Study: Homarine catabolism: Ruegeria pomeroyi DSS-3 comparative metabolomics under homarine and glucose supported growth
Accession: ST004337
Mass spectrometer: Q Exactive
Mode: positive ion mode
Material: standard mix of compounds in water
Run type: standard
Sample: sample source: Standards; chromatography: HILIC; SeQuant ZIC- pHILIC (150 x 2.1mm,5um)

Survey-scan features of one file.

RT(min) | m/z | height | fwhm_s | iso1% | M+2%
16.20 | 184.0373 | 3.2e4 | 7 | - | -
16.21 | 127.0736 | 4.5e4 | 6 | - | -
16.21 | 439.9948 | 2.7e4 | 9 | - | -
16.23 | 94.5461 | 6.3e4 | 28 | - | -
16.23 | 144.9275 | 3.3e4 | 82 | - | -
16.23 | 95.0495 | 3.1e4 | 4 | - | -
16.34 | 165.0640 | 3.3e4 | 8 | - | -
16.34 | 346.9499 | 2.7e4 | 90 | - | -
16.40 | 87.0923 | 2.0e5 | 4 | - | -
16.40 | 97.0766 | 1.4e5 | 4 | - | -
16.40 | 228.0690 | 1.2e5 | 4 | - | -
16.40 | 111.0920 | 8.9e4 | 4 | - | -
16.40 | 103.0870 | 8.2e4 | 4 | - | -
16.40 | 117.0662 | 7.7e4 | 4 | - | -
16.40 | 367.0941 | 5.7e4 | 33 | - | -
16.40 | 117.1025 | 5.6e4 | 5 | - | -
16.40 | 115.0869 | 5.3e4 | 4 | - | -
16.40 | 126.1028 | 4.6e4 | 6 | - | -
16.40 | 274.2740 | 4.1e4 | 18 | - | -
16.40 | 99.0921 | 4.0e4 | 4 | - | -
16.40 | 109.0764 | 3.9e4 | 5 | - | -
16.40 | 94.5470 | 3.6e4 | 7 | - | -
16.40 | 145.0972 | 3.4e4 | 10 | - | -
16.40 | 136.0870 | 3.4e4 | 10 | - | -
16.40 | 100.0510 | 3.4e4 | 7 | - | -
16.40 | 128.0820 | 3.0e4 | 12 | - | -
16.40 | 154.0975 | 3.0e4 | 26 | - | -
16.40 | 151.0968 | 2.9e4 | 13 | - | -
16.40 | 139.0866 | 2.8e4 | 10 | - | -
16.40 | 420.3317 | 2.8e4 | 41 | - | -
16.40 | 343.2955 | 2.7e4 | 100 | - | -
16.40 | 492.3234 | 2.6e4 | 36 | - | -
16.40 | 127.0504 | 2.6e4 | 7 | - | -
16.40 | 336.3260 | 2.3e4 | 45 | - | -
16.40 | 141.0658 | 2.3e4 | 14 | - | -
16.42 | 95.0496 | 3.7e4 | 11 | - | -
16.46 | 95.0494 | 3.1e4 | 7 | - | -
16.49 | 119.0687 | 4.1e4 | 67 | - | -
16.49 | 233.9804 | 2.3e4 | 70 | - | -
16.54 | 360.0747 | 2.8e4 | 17 | - | -
16.56 | 252.1442 | 2.9e4 | 14 | - | -
16.60 | 94.5460 | 5.3e4 | 9 | - | -
16.63 | 165.0640 | 3.3e4 | 11 | - | -
16.68 | 100.0248 | 1.1e5 | 86 | - | -
16.70 | 94.5473 | 4.0e4 | 14 | - | -
16.70 | 289.9582 | 2.2e4 | 47 | - | -
16.73 | 174.1126 | 2.2e4 | 31 | - | -
16.74 | 120.9725 | 1.2e5 | 510 | - | -
16.74 | 94.5458 | 5.2e4 | 34 | - | -
16.76 | 152.0819 | 2.5e4 | 62 | - | -
16.76 | 304.9367 | 2.3e4 | 51 | - | -
16.77 | 245.9686 | 2.4e4 | 19 | - | -
16.82 | 95.0496 | 4.1e4 | 24 | - | -
16.85 | 92.0374 | 2.6e5 | 21 | - | -
16.90 | 122.0734 | 1.6e5 | 9 | - | -
16.95 | 202.9177 | 2.4e4 | 99 | - | -
16.95 | 228.2322 | 2.2e4 | 97 | - | -
16.98 | 95.0495 | 3.4e4 | 6 | - | -
16.98 | 158.0150 | 2.5e4 | 20 | - | -
17.01 | 414.9804 | 2.1e4 | 38 | - | -
17.02 | 523.8953 | 2.3e4 | 62 | - | -
17.02 | 496.9166 | 2.3e4 | 11 | - | -
17.02 | 390.9396 | 2.1e4 | 57 | - | -
17.04 | 95.0495 | 3.3e4 | 4 | - | -
17.06 | 92.0374 | 2.6e5 | 113 | - | -
17.06 | 102.0224 | 2.3e4 | 57 | - | -
17.13 | 87.0923 | 2.6e5 | 4 | - | -
17.13 | 75.0560 | 2.0e5 | 313 | - | -
17.13 | 73.0767 | 1.4e5 | 4 | - | -
17.13 | 141.1135 | 1.1e5 | 43 | - | -
17.13 | 91.0508 | 1.0e5 | 4 | - | -
17.13 | 176.1394 | 9.8e4 | 47 | - | -
17.13 | 103.0870 | 8.3e4 | 4 | - | -
17.13 | 102.0666 | 6.7e4 | 4 | - | -
17.13 | 145.0972 | 6.5e4 | 35 | - | -
17.13 | 69.0454 | 6.5e4 | 4 | - | -
17.13 | 85.0766 | 6.5e4 | 14 | - | -
17.13 | 89.0715 | 6.0e4 | 4 | - | -
17.13 | 100.0873 | 5.2e4 | 24 | - | -
17.13 | 112.0621 | 5.0e4 | 13 | - | -
17.13 | 124.0871 | 4.8e4 | 173 | - | -
17.13 | 127.0868 | 4.8e4 | 4 | - | -
17.13 | 117.0662 | 4.4e4 | 6 | - | -
17.13 | 76.0764 | 3.9e4 | 17 | - | -
17.13 | 117.1025 | 3.8e4 | 5 | - | -
17.13 | 96.0561 | 3.5e4 | 22 | - | -
17.13 | 126.1027 | 3.1e4 | 6 | - | -
17.13 | 85.0403 | 2.5e4 | 19 | - | -
17.13 | 245.0954 | 2.1e4 | 24 | - | -
17.15 | 303.9589 | 3.2e4 | 16 | - | -
17.15 | 153.0909 | 2.3e4 | 15 | - | -
17.18 | 207.0976 | 5.1e4 | 29 | - | -
17.20 | 248.0857 | 2.5e4 | 18 | - | -
17.20 | 150.0914 | 2.1e4 | 17 | - | -
17.21 | 70.0658 | 1.2e5 | 15 | - | -
17.21 | 95.0496 | 3.9e4 | 12 | - | -
17.23 | 221.0709 | 2.7e4 | 34 | - | -
17.23 | 84.0814 | 2.5e4 | 19 | - | -
17.23 | 119.0838 | 2.2e4 | 18 | - | -
17.24 | 226.1035 | 6.6e4 | 28 | - | -
17.24 | 210.0583 | 3.0e4 | 7 | - | -
17.24 | 438.9977 | 2.4e4 | 45 | - | -
17.24 | 102.0553 | 2.1e4 | 21 | - | -
17.26 | 185.0897 | 4.3e4 | 24 | - | -
17.26 | 196.0931 | 4.3e4 | 23 | - | -
17.26 | 152.0360 | 3.3e4 | 21 | - | -
17.26 | 238.0349 | 2.8e4 | 38 | - | -
17.26 | 177.0870 | 2.5e4 | 17 | - | -
17.27 | 278.9946 | 3.4e4 | 9 | - | -
17.27 | 396.9698 | 2.4e4 | 37 | - | -
17.27 | 210.0724 | 2.2e4 | 23 | - | -
17.29 | 115.0869 | 1.1e5 | 24 | - | -
17.29 | 542.9401 | 2.6e4 | 19 | - | -
17.30 | 110.0716 | 1.8e5 | 174 | - | -
17.30 | 180.1594 | 5.4e4 | 19 | - | -
17.30 | 237.1196 | 3.8e4 | 20 | - | -
17.30 | 164.0336 | 2.3e4 | 113 | - | -
17.30 | 153.0770 | 2.1e4 | 10 | - | -
17.32 | 128.0708 | 8.4e4 | 34 | - | -
17.32 | 195.0591 | 4.2e4 | 18 | - | -
17.32 | 146.0812 | 3.1e4 | 33 | - | -
17.32 | 244.9345 | 2.8e4 | 48 | - | -
17.32 | 359.1385 | 2.2e4 | 17 | - | -
17.33 | 94.5458 | 6.7e4 | 13 | - | -
17.35 | 141.0004 | 7.8e4 | 81 | - | -
17.35 | 101.0256 | 2.1e4 | 27 | - | -
17.38 | 64.0165 | 2.4e5 | 138 | - | -
17.38 | 84.0643 | 1.4e5 | 79 | - | -
17.38 | 122.5473 | 5.3e4 | 155 | - | -
17.38 | 91.0548 | 4.2e4 | 22 | - | -
17.40 | 162.0087 | 5.0e4 | 127 | - | -
17.41 | 220.9197 | 2.5e4 | 58 | - | -
17.41 | 215.0878 | 2.5e4 | 18 | - | -
17.41 | 128.1071 | 2.3e4 | 28 | - | -
17.43 | 184.0292 | 2.6e4 | 7 | - | -
17.43 | 270.0114 | 2.6e4 | 18 | - | -
17.44 | 123.0073 | 5.1e4 | 219 | - | -
17.44 | 267.9764 | 5.0e4 | 267 | - | -
17.44 | 162.9291 | 3.2e4 | 138 | - | -
17.44 | 360.1803 | 3.2e4 | 30 | - | -
17.46 | 186.9441 | 8.4e4 | 283 | - | -
17.46 | 165.0638 | 7.6e4 | 33 | - | -
17.46 | 157.0802 | 5.2e4 | 77 | - | -
17.46 | 245.9685 | 2.1e4 | 13 | - | -
17.47 | 136.0619 | 7.4e4 | 419 | - | -
17.47 | 179.9969 | 4.6e4 | 39 | - | -
17.47 | 164.1111 | 3.6e4 | 33 | - | -
17.47 | 221.9869 | 2.7e4 | 17 | - | -
17.47 | 222.1125 | 2.6e4 | 21 | - | -
17.49 | 122.0065 | 2.7e5 | 87 | - | -
17.49 | 60.0674 | 7.0e4 | 32 | - | -
17.49 | 104.3836 | 2.8e4 | 13 | - | -
17.50 | 331.0110 | 3.0e4 | 6 | - | -
17.50 | 117.1138 | 2.8e4 | 74 | - | -
17.52 | 234.1337 | 2.6e4 | 15 | - | -
17.53 | 252.1442 | 2.9e4 | 31 | - | -
17.53 | 99.0922 | 2.2e4 | 8 | - | -
17.55 | 171.9594 | 3.0e4 | 17 | - | -
17.56 | 105.1044 | 1.5e5 | 24 | - | -
17.56 | 161.9989 | 5.3e4 | 41 | - | -
17.56 | 523.8952 | 3.1e4 | 7 | - | -
17.56 | 86.0970 | 2.6e4 | 34 | - | -
17.56 | 61.0678 | 2.3e4 | 26 | - | -
17.58 | 94.5458 | 9.1e4 | 5 | - | -
17.58 | 60.0816 | 8.7e4 | 25 | - | -
17.58 | 163.0754 | 4.4e4 | 465 | - | -
17.58 | 95.0496 | 4.3e4 | 20 | - | -
17.58 | 159.0615 | 2.4e4 | 104 | - | -
17.59 | 106.1116 | 9.3e4 | 23 | - | -
17.59 | 175.1230 | 3.1e4 | 20 | - | -
17.61 | 103.8319 | 3.8e4 | 29 | - | -
17.61 | 226.7481 | 3.0e4 | 32 | - | -
17.61 | 542.9409 | 2.4e4 | 7 | - | -
17.63 | 140.0212 | 9.0e4 | 79 | - | -
17.63 | 104.1271 | 4.6e4 | 23 | - | -
17.63 | 303.9590 | 3.0e4 | 26 | - | -
17.63 | 198.1853 | 2.7e4 | 81 | - | -
17.63 | 232.9837 | 2.6e4 | 28 | - | -
17.63 | 244.1908 | 2.5e4 | 89 | - | -
17.63 | 215.0879 | 2.3e4 | 9 | - | -
17.64 | 124.0040 | 6.0e4 | 215 | - | -
17.64 | 229.1992 | 4.5e4 | 105 | - | -
17.64 | 226.7450 | 3.3e4 | 10 | - | -
17.64 | 184.0373 | 3.2e4 | 9 | - | -
17.64 | 352.2593 | 2.8e4 | 97 | - | -
17.64 | 105.0450 | 2.1e4 | 6 | - | -
17.66 | 105.1137 | 8.5e4 | 23 | - | -
17.66 | 104.0875 | 4.7e4 | 26 | - | -
17.66 | 250.9878 | 3.2e4 | 38 | - | -
17.66 | 238.0349 | 3.0e4 | 25 | - | -
17.67 | 94.5460 | 7.4e4 | 13 | - | -
17.67 | 60.0673 | 5.9e4 | 7 | - | -
17.67 | 100.0874 | 3.6e4 | 76 | - | -
17.69 | 62.9825 | 5.2e4 | 320 | - | -
17.69 | 223.0209 | 3.7e4 | 35 | - | -
17.69 | 220.1332 | 3.3e4 | 24 | - | -
17.71 | 311.9660 | 3.6e4 | 28 | - | -
17.71 | 93.0452 | 3.2e4 | 48 | - | -
17.72 | 346.9501 | 3.3e4 | 23 | - | -
17.72 | 542.9400 | 2.1e4 | 41 | - | -
